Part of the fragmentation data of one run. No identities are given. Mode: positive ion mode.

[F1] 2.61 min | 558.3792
167.127  40, 171.151  45,
185.810  39, 197.134  44,
199.145  56, 217.138  91,
230.161  60, 247.122  65,
263.145  722, 264.151  143,
360.195  999, 361.203  125,
362.200  46, 552.851  41

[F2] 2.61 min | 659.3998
141.103  175, 169.099  316,
199.113  241, 217.133  130,
227.109  332, 228.117  141,
229.126  230, 245.133  146,
316.168  255, 344.187  999,
345.189  303, 374.180  162,
413.210  166, 491.263  148

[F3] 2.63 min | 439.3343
70.069  76, 86.101  146,
98.067  23, 116.076  112,
167.154  23, 183.154  775,
184.158  92, 211.149  999,
212.148  45, 229.159  466,
324.232  54, 325.241  22,
326.211  129, 327.216  26

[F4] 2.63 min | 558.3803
126.062  21, 166.093  23,
167.122  24, 171.152  60,
195.114  53, 199.148  26,
263.143  846, 264.145  61,
360.197  999, 361.198  150

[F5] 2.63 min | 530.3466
70.071  126, 120.092  61,
127.088  106, 155.086  459,
217.138  248, 229.159  999,
230.161  91, 245.131  129,
284.146  75, 286.181  205,
287.178  81, 302.156  45,
383.237  251, 393.221  79

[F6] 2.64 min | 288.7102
70.070  60, 86.101  88,
110.075  999, 112.071  66,
116.075  157, 178.138  553,
179.137  165, 180.146  105,
206.133  77, 218.133  66,
223.159  685, 224.167  82,
229.287  57, 251.154  347

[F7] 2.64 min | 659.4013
141.106  161, 169.101  258,
199.111  241, 217.138  58,
227.107  213, 229.126  68,
245.132  75, 298.156  38,
316.172  99, 344.184  999,
345.186  173, 346.191  42,
491.250  125, 492.256  76

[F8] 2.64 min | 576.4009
110.078  96, 178.138  280,
183.156  530, 185.168  84,
198.120  103, 211.149  664,
212.150  176, 223.159  999,
224.163  103, 229.163  147,
251.159  611, 252.156  138,
326.211  482, 461.301  122

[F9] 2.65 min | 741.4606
155.084  215, 183.156  215,
217.138  128, 230.120  999,
240.176  252, 245.130  172,
302.157  108, 337.230  446,
365.223  378, 484.299  274,
485.302  127, 512.292  435,
513.289  163, 594.327  189

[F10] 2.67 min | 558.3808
70.069  40, 167.118  42,
171.153  59, 195.118  35,
199.149  40, 263.144  999,
264.146  100, 265.146  22,
360.197  984, 361.199  168

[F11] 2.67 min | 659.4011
141.106  162, 169.102  330,
199.112  163, 227.106  357,
229.124  142, 245.132  73,
247.133  67, 298.160  75,
316.169  145, 326.176  74,
344.187  999, 345.189  162,
374.174  69, 491.250  116

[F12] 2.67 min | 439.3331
70.069  89, 86.099  108,
98.063  71, 116.075  234,
169.179  71, 179.078  66,
183.154  669, 184.152  66,
211.150  999, 229.157  698,
230.169  159, 324.238  85,
326.211  641, 327.220  159

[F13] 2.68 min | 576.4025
110.074  332, 116.073  121,
178.135  153, 183.153  410,
211.149  999, 212.154  73,
223.160  708, 229.160  105,
251.157  778, 252.160  123,
326.211  346, 327.223  102,
439.298  86, 462.271  80

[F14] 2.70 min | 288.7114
70.070  179, 84.083  48,
86.101  162, 95.064  142,
110.076  999, 111.079  124,
116.077  101, 178.139  740,
179.136  107, 206.135  76,
223.160  449, 224.168  120,
233.142  106, 251.156  119

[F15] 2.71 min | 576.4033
110.077  245, 116.071  113,
178.139  524, 183.154  624,
206.128  96, 211.149  916,
212.150  229, 223.160  999,
224.163  312, 229.160  153,
251.157  818, 252.157  148,
326.209  519, 461.277  126

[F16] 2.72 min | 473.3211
70.069  137, 120.087  131,
187.098  68, 215.146  49,
217.137  442, 229.159  999,
230.162  138, 245.133  47,
261.130  45, 271.144  52,
277.085  54, 321.140  47,
348.188  57, 372.653  45

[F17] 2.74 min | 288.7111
70.069  105, 83.065  132,
86.101  68, 95.063  68,
110.076  999, 111.075  94,
116.075  182, 123.057  36,
178.139  582, 179.141  40,
206.138  56, 223.159  650,
224.162  105, 251.155  192

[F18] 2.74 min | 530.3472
70.068  36, 120.084  62,
127.092  78, 155.087  290,
183.155  33, 217.134  51,
229.159  999, 230.164  106,
245.132  71, 284.147  48,
286.182  87, 302.152  74,
376.224  34, 383.233  105

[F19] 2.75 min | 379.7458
70.069  220, 72.086  106,
120.086  163, 141.110  192,
151.101  96, 183.109  84,
197.134  81, 199.110  106,
217.137  999, 218.135  136,
229.129  195, 245.134  215,
268.179  202, 298.162  81

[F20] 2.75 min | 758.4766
143.124  50, 199.111  102,
217.134  245, 227.105  197,
229.130  64, 245.133  155,
268.170  109, 326.177  76,
344.186  999, 345.189  192,
387.247  76, 491.255  76,
588.310  221, 589.304  52

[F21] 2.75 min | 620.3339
70.071  191, 71.072  130,
177.996  133, 185.099  181,
217.136  822, 233.096  174,
245.130  999, 246.139  252,
261.092  535, 263.145  177,
264.137  143, 326.214  147,
344.137  191, 360.191  317

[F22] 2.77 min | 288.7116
70.070  206, 71.072  36,
86.100  41, 95.064  64,
110.077  999, 111.078  58,
116.075  225, 138.067  41,
178.139  640, 179.142  61,
188.122  36, 223.158  564,
224.165  44, 251.157  156

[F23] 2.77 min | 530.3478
120.087  39, 121.084  29,
127.090  153, 155.086  428,
217.140  96, 229.160  999,
230.160  71, 245.131  57,
275.167  22, 284.149  28,
286.179  64, 287.171  26,
302.152  47, 383.234  89

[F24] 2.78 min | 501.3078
70.073  113, 136.082  116,
155.083  186, 183.154  190,
213.091  236, 217.137  142,
229.100  207, 230.118  999,
231.116  131, 233.132  297,
245.134  139, 252.142  109,
261.129  248, 337.227  325

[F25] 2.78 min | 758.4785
199.114  85, 217.138  254,
227.107  256, 228.108  49,
229.121  112, 245.129  145,
268.172  137, 326.180  69,
344.187  999, 345.195  222,
387.242  66, 491.249  89,
588.307  260, 589.306  78

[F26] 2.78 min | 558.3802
195.123  65, 198.111  42,
204.131  44, 213.139  52,
217.097  57, 229.159  46,
263.146  782, 264.150  81,
360.197  999, 361.200  160,
361.841  44, 362.199  50,
391.226  42, 481.488  47

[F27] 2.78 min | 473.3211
70.071  231, 136.083  66,
144.079  58, 183.156  105,
194.121  77, 213.088  60,
217.136  280, 229.159  999,
230.164  73, 236.063  62,
245.030  58, 245.130  69,
263.158  66, 330.170  56

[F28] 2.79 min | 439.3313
70.071  91, 136.083  94,
181.139  110, 183.149  176,
208.995  82, 211.140  88,
229.161  999, 237.142  104,
267.066  119, 296.250  97,
319.156  107, 326.211  644,
390.218  94, 420.905  85

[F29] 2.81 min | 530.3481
70.069  42, 120.085  41,
127.091  232, 155.086  301,
183.153  21, 217.136  37,
229.159  999, 230.161  73,
274.163  24, 284.143  64,
302.154  51, 376.225  25

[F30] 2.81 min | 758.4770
169.112  62, 171.114  53,
199.112  205, 217.139  99,
218.140  53, 227.108  326,
229.152  124, 245.136  163,
268.173  77, 344.186  999,
345.182  110, 491.250  76,
588.304  180, 589.309  83

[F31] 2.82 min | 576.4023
110.081  276, 183.155  828,
185.159  220, 211.149  423,
217.142  210, 223.162  702,
229.157  419, 245.139  220,
251.155  999, 261.120  175,
324.211  175, 326.212  391,
433.288  157, 439.295  171

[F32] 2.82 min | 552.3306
195.085  181, 211.158  204,
212.103  204, 229.153  887,
235.143  177, 252.134  138,
296.137  303, 314.146  146,
324.136  188, 324.236  242,
326.209  173, 360.171  158,
439.197  999, 440.197  311

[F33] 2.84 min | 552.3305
116.073  176, 126.058  121,
183.148  297, 211.152  394,
229.161  290, 233.118  118,
296.145  162, 334.189  131,
338.222  135, 342.150  214,
439.204  999, 440.187  200,
459.218  121, 475.728  131

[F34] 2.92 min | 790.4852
70.071  143, 136.082  305,
229.160  999, 230.163  278,
233.135  341, 245.133  225,
261.127  239, 262.129  162,
286.180  193, 383.231  965,
384.235  339, 530.301  212,
562.275  159, 627.354  150

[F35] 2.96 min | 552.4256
70.076  49, 183.153  195,
184.163  83, 211.149  441,
212.147  44, 219.151  49,
227.178  46, 229.158  999,
230.148  99, 241.064  46,
306.215  59, 324.226  78,
337.207  66, 361.225  46

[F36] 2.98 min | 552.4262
86.101  25, 98.064  41,
183.153  282, 184.160  28,
211.148  325, 212.152  38,
229.159  999, 230.161  117,
242.105  22, 306.217  33,
324.239  61, 342.236  60,
397.187  24, 439.297  61

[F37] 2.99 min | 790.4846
136.077  72, 155.084  219,
229.161  377, 233.132  329,
245.131  169, 261.130  367,
286.181  391, 383.232  999,
384.240  174, 390.186  78,
408.195  95, 530.301  98,
534.265  74, 562.264  76

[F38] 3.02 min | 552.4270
70.069  131, 86.098  78,
183.153  462, 211.150  863,
229.160  999, 230.163  172,
231.163  97, 306.223  117,
324.230  155, 332.223  52,
342.246  146, 421.284  72,
439.293  161, 506.418  70

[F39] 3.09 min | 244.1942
103.062  493, 159.074  972,
160.077  794, 161.079  411,
167.080  369, 168.095  274,
172.083  999, 173.090  301,
174.106  369, 175.066  616,
176.071  301, 184.080  493,
186.095  506, 242.165  479

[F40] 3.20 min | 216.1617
146.067  46, 158.063  87,
159.074  999, 160.081  92,
172.081  194

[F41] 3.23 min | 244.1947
117.071  46, 126.037  52,
153.067  63, 159.070  999,
160.083  92, 160.901  36,
172.077  395, 184.082  44,
185.090  36, 242.160  33

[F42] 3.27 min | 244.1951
83.053  109, 120.083  115,
145.060  86, 146.060  63,
159.074  999, 160.076  178,
168.095  66, 172.085  164,
173.090  95, 184.075  189,
185.084  155, 198.093  77,
242.161  367

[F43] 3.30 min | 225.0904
125.044  76, 130.061  39,
152.054  65, 153.048  97,
159.073  92, 170.059  42,
171.061  64, 179.064  999,
180.066  189, 197.074  93,
198.084  86, 199.090  37,
207.059  472, 208.066  108

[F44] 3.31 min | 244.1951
97.995  92, 145.072  106,
158.061  97, 159.073  999,
160.080  132, 168.083  94,
172.082  275, 173.090  72,
174.081  97, 184.079  146,
186.091  94, 214.160  106,
242.152  249

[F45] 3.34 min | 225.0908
130.043  23, 152.054  65,
153.051  42, 171.057  70,
179.064  999, 180.067  207,
181.081  23, 197.073  95,
198.081  21, 207.060  271,
208.061  64

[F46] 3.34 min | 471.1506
166.101  52, 183.066  57,
225.079  50, 244.176  183,
247.051  999, 248.064  118,
250.181  45, 254.143  43,
262.059  66, 354.029  59,
362.123  43, 448.681  66,
452.184  45, 454.356  64

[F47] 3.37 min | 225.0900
81.965  33, 129.046  32,
146.067  26, 152.051  119,
153.049  44, 163.808  27,
171.066  26, 172.074  27,
179.063  999, 180.065  146,
197.076  45, 198.088  38,
207.059  270, 208.063  102

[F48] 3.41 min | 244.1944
130.076  58, 147.086  50,
158.064  68, 159.073  999,
160.075  106, 161.079  56,
168.086  39, 172.077  197,
173.085  36, 174.089  48,
184.077  91, 185.093  84,
186.092  48, 187.090  39

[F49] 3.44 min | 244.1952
130.073  85, 154.078  55,
158.068  90, 159.072  999,
160.077  153, 162.059  64,
163.148  70, 172.081  259,
173.090  88, 184.077  118,
184.144  70, 185.087  156,
228.140  66, 242.157  250

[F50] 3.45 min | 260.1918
142.059  106, 145.060  106,
147.075  119, 158.068  123,
161.074  169, 162.059  157,
175.066  999, 183.075  102,
186.097  191, 189.078  119,
203.112  110, 213.023  127,
214.100  119, 248.947  140

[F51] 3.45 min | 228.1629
159.071  145, 168.088  119,
169.088  48, 170.966  48,
172.079  52, 179.069  38,
180.072  44, 184.078  999,
184.951  44, 185.086  417,
186.091  123, 187.103  40,
208.066  40, 212.113  60

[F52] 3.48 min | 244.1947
101.953  41, 130.069  41,
158.072  66, 159.072  999,
160.078  108, 163.092  59,
168.088  44, 172.079  235,
173.086  69, 177.045  38,
184.079  240, 186.089  46,
188.111  39, 242.158  320

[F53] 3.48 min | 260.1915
147.074  119, 148.077  90,
159.071  224, 160.072  198,
162.056  115, 172.085  245,
175.070  999, 176.081  108,
186.089  115, 188.075  130,
189.074  90, 198.093  97,
242.161  108, 258.190  162

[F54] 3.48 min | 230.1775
86.101  391, 130.069  318,
145.057  232, 146.067  406,
159.065  840, 160.087  449,
172.077  999, 173.086  391,
175.058  304, 184.077  391,
185.090  362, 207.056  492,
228.149  333

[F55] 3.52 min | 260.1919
93.056  91, 132.046  84,
146.062  409, 147.068  248,
154.070  113, 159.075  80,
162.059  91, 173.085  102,
175.065  999, 176.075  230,
186.094  215, 188.071  113,
189.083  255, 258.187  197

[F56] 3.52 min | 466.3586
158.081  241, 177.130  199,
199.149  255, 209.135  529,
223.149  255, 227.152  410,
241.196  205, 319.249  542,
320.247  222, 337.258  999,
338.260  251, 412.288  754,
413.298  261, 414.291  255

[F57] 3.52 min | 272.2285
67.058  174, 159.072  767,
160.077  152, 168.087  147,
172.080  254, 173.073  138,
174.089  120, 175.066  129,
184.080  999, 185.081  138,
191.148  187, 198.093  250,
201.119  192, 270.190  870

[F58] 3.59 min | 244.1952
141.057  29, 159.071  999,
160.077  119, 168.078  24,
169.088  37, 172.082  167,
173.085  41, 183.080  22,
184.077  159, 185.084  135,
186.081  51, 188.067  33,
206.936  28, 242.158  77

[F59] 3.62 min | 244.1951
130.074  23, 158.059  53,
159.071  999, 160.073  91,
172.080  288, 173.085  60,
183.083  22, 184.079  159,
185.087  77, 199.108  30,
200.117  30, 242.152  56

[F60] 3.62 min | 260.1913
133.059  76, 146.063  83,
147.075  144, 159.089  101,
160.067  86, 162.058  103,
172.076  103, 173.081  131,
174.055  73, 175.067  999,
187.063  73, 188.075  111,
217.061  86, 258.169  93

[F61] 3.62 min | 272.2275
74.025  157, 145.071  113,
159.075  907, 160.075  178,
168.078  130, 172.078  869,
173.090  238, 184.077  999,
185.085  707, 186.096  588,
198.094  302, 228.226  130,
256.138  146, 270.189  885

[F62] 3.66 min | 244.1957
130.071  39, 145.052  23,
158.068  49, 159.073  999,
160.075  105, 168.087  38,
172.081  376, 173.085  100,
174.090  32, 184.080  169,
185.085  54, 186.091  28,
198.096  24, 242.158  88

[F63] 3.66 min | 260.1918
104.055  83, 118.053  85,
136.076  91, 146.070  80,
147.072  483, 159.073  407,
161.079  100, 162.057  233,
172.078  153, 175.069  999,
186.061  203, 188.085  80,
214.078  85, 258.186  236

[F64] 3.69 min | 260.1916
145.052  108, 146.066  246,
147.076  350, 159.072  368,
172.086  128, 175.066  999,
176.069  323, 184.089  139,
186.094  250, 187.093  118,
189.077  170, 190.075  121,
200.108  132, 258.188  260

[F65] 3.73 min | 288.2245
132.083  59, 146.064  59,
159.068  246, 172.083  270,
173.089  120, 189.083  59,
198.090  71, 200.107  64,
211.083  62, 251.073  71,
270.191  999, 271.192  194,
272.191  88, 286.184  67

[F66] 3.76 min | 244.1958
147.068  32, 154.083  21,
158.064  60, 159.072  999,
160.075  144, 168.080  25,
169.088  34, 172.081  284,
173.084  103, 184.076  181,
185.086  85, 186.091  29,
198.090  51, 242.160  222

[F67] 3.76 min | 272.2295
146.067  125, 158.063  82,
159.071  999, 160.075  150,
169.085  117, 172.079  449,
173.084  157, 184.080  635,
185.084  332, 186.092  322,
187.099  121, 198.099  197,
214.126  88, 270.191  832

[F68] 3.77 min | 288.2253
145.052  61, 159.073  363,
160.080  85, 162.059  70,
172.083  87, 175.066  63,
178.124  70, 184.076  124,
186.084  70, 223.161  61,
254.153  65, 270.192  999,
271.192  219, 286.178  145

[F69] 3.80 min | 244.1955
130.070  38, 158.063  32,
159.071  999, 160.076  137,
172.080  221, 173.085  63,
184.078  202, 185.087  124,
186.086  38, 242.157  115

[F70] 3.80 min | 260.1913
146.064  215, 147.073  413,
159.072  685, 160.074  204,
162.061  235, 172.086  226,
173.088  150, 175.065  999,
176.067  178, 187.094  144,
188.076  682, 198.097  198,
199.099  184, 258.184  569

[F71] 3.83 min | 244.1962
130.070  30, 158.064  62,
159.072  999, 160.076  165,
168.085  58, 172.081  257,
173.084  86, 184.080  373,
185.086  155, 186.092  71,
199.099  20, 242.158  282

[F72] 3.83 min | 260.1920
134.061  69, 146.061  210,
158.064  78, 159.072  576,
172.083  200, 173.083  147,
175.067  999, 176.068  123,
186.094  325, 188.079  163,
189.083  86, 201.073  92,
202.087  92, 258.183  611

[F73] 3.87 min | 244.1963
130.071  44, 158.064  39,
159.073  999, 160.076  114,
172.080  367, 173.085  71,
184.081  23

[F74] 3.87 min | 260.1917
146.064  58, 147.072  386,
152.972  67, 159.073  421,
162.057  98, 172.083  111,
175.066  999, 176.072  176,
186.090  120, 187.102  48,
188.074  182, 189.083  83,
200.110  77, 258.189  347

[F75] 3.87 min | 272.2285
158.060  73, 159.070  999,
160.078  278, 168.079  151,
172.082  364, 173.085  134,
174.076  88, 175.058  71,
184.080  561, 185.086  265,
186.093  203, 198.093  137,
212.113  74, 270.190  990

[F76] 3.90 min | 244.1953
130.067  30, 144.025  27,
158.062  41, 159.073  999,
160.073  171, 172.081  361,
173.080  43, 175.058  29,
183.075  23, 184.079  79,
185.090  43, 186.109  27,
198.057  28, 242.146  39

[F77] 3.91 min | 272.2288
158.065  74, 159.073  943,
160.078  288, 168.080  115,
169.088  114, 172.081  687,
173.084  131, 183.075  66,
184.081  754, 185.086  448,
186.088  243, 198.101  105,
214.129  72, 270.190  999

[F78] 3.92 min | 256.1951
118.067  203, 132.083  226,
146.072  343, 158.886  289,
159.073  999, 160.053  187,
168.086  172, 172.077  718,
174.064  203, 176.071  234,
185.090  195, 188.071  258,
189.074  172, 230.118  195

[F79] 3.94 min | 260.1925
130.069  49, 146.065  65,
147.075  85, 158.061  131,
159.072  999, 160.077  114,
162.058  247, 172.080  236,
175.066  627, 176.072  97,
186.095  243, 188.073  160,
214.124  56, 258.188  283

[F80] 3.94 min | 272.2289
128.959  28, 144.087  32,
158.062  46, 159.072  697,
160.076  117, 172.082  198,
173.086  152, 174.089  50,
184.080  443, 185.083  190,
186.091  178, 190.031  29,
198.101  56, 270.187  999

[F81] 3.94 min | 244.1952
92.062  91, 119.958  100,
120.049  123, 130.069  59,
159.072  999, 160.085  65,
172.081  270, 173.083  88,
185.085  82, 186.056  73,
187.064  94, 198.084  88,
242.155  65

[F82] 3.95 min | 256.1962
146.065  267, 159.070  999,
160.077  143, 168.078  211,
172.077  521, 175.064  136,
184.087  360, 185.094  248,
186.065  199, 188.076  192,
200.087  217, 203.094  168

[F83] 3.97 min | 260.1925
146.065  162, 147.073  301,
158.062  122, 159.073  725,
160.075  132, 162.061  112,
172.079  232, 173.085  102,
175.066  999, 176.072  357,
186.092  299, 188.076  356,
189.081  82, 258.187  338

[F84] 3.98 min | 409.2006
284.907  999, 379.117  999,
406.952  919

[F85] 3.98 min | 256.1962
145.083  439, 146.062  525,
147.071  293, 155.005  276,
159.081  663, 160.077  301,
163.197  336, 172.079  999,
173.081  267, 175.064  456,
184.088  301, 185.086  379,
186.062  672, 188.105  276

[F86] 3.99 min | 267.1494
124.119  179, 158.068  134,
159.069  999, 160.077  151,
168.087  134, 170.059  123,
177.054  134, 184.082  664,
185.085  268, 186.102  156,
188.033  151, 198.090  184,
219.085  134, 240.017  151

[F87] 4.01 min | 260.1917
146.065  108, 147.070  121,
159.070  172, 160.075  46,
162.058  56, 172.073  89,
173.081  38, 175.067  999,
176.073  106, 186.081  51,
188.077  185, 189.081  83,
202.089  46, 258.186  270

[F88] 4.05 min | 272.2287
120.049  25, 130.071  52,
146.060  41, 159.072  999,
160.076  84, 168.087  48,
172.080  468, 173.086  71,
175.069  77, 183.074  39,
184.081  483, 185.086  274,
186.093  90, 270.192  746

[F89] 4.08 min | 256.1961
158.071  98, 159.071  999,
168.083  124, 172.081  302,
173.086  211, 174.056  121,
175.064  294, 184.084  305,
185.085  370, 186.061  419,
188.072  128, 198.097  98,
202.088  222, 239.169  94

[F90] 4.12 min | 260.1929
130.070  21, 146.063  111,
147.072  142, 159.072  100,
160.078  25, 172.081  56,
174.065  24, 175.067  999,
176.070  166, 188.073  141,
189.080  40, 258.188  197

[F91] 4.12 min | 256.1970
120.035  24, 129.060  25,
146.059  47, 147.073  63,
159.071  999, 160.080  73,
168.085  33, 172.080  429,
175.063  134, 184.081  171,
185.086  38, 188.080  28,
198.098  35, 222.124  23

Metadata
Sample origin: Pseudomonas aeruginosa
Mass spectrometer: microTOF LC
Study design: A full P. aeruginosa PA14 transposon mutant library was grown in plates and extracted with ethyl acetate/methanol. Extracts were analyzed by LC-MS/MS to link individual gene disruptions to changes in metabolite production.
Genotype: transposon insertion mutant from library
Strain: PA14
Extract: ethyl acetate/methanol
Data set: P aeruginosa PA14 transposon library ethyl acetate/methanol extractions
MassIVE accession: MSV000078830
